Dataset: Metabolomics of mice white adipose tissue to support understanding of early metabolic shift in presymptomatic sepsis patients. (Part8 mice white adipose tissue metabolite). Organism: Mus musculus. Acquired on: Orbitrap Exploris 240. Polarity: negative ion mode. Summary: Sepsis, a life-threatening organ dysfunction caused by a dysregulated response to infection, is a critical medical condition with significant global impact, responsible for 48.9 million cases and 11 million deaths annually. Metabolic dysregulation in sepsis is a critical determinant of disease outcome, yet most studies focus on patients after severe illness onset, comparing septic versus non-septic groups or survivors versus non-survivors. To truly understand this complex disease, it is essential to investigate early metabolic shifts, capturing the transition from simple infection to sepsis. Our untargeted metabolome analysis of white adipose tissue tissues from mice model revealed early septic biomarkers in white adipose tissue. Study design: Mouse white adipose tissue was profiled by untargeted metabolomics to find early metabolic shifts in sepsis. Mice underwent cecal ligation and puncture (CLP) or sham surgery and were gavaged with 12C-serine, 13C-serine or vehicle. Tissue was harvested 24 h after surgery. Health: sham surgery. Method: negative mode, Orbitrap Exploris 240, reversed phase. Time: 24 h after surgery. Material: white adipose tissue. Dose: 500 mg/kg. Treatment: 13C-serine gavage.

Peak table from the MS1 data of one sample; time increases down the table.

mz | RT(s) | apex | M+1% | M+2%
334.824 | 2 | 1.0e5 | - | -
336.822 | 2 | 9.5e4 | - | -
308.827 | 2 | 6.4e4 | - | -
234.924 | 3 | 7.4e4 | - | -
349.829 | 3 | 9.0e4 | - | -
219.952 | 3 | 7.8e4 | - | -
232.931 | 4 | 7.4e4 | - | -
131.951 | 5 | 6.9e4 | - | -
334.880 | 5 | 5.9e4 | - | -
466.792 | 6 | 6.1e4 | - | -
222.950 | 6 | 5.8e4 | - | -
145.941 | 7 | 7.4e4 | - | -
511.793 | 7 | 2.1e5 | - | -
308.864 | 7 | 1.6e5 | - | -
100.905 | 7 | 1.3e5 | - | -
453.786 | 7 | 9.0e4 | - | -
654.720 | 7 | 6.1e4 | - | -
148.919 | 7 | 6.0e4 | - | -
348.859 | 8 | 2.2e5 | - | -
326.830 | 8 | 1.9e5 | 14 | -
465.787 | 8 | 1.9e5 | - | -
338.859 | 8 | 1.2e5 | - | -
102.934 | 8 | 1.1e5 | - | -
362.875 | 8 | 7.9e4 | 34 | -
330.887 | 9 | 8.2e4 | - | -
657.717 | 9 | 7.4e4 | - | -
98.907 | 9 | 3.9e5 | - | -
180.900 | 9 | 3.6e5 | - | -
307.856 | 9 | 2.3e5 | - | -
482.790 | 9 | 8.7e4 | - | -
121.913 | 9 | 7.1e4 | - | -
298.835 | 9 | 6.2e4 | - | -
496.790 | 10 | 5.9e4 | - | -
112.986 | 11 | 3.2e5 | - | -
144.943 | 11 | 1.4e5 | - | -
182.897 | 11 | 9.6e4 | - | -
188.933 | 11 | 8.9e4 | - | -
328.827 | 11 | 7.8e4 | - | -
184.957 | 11 | 7.1e4 | - | -
100.904 | 11 | 6.5e4 | - | -
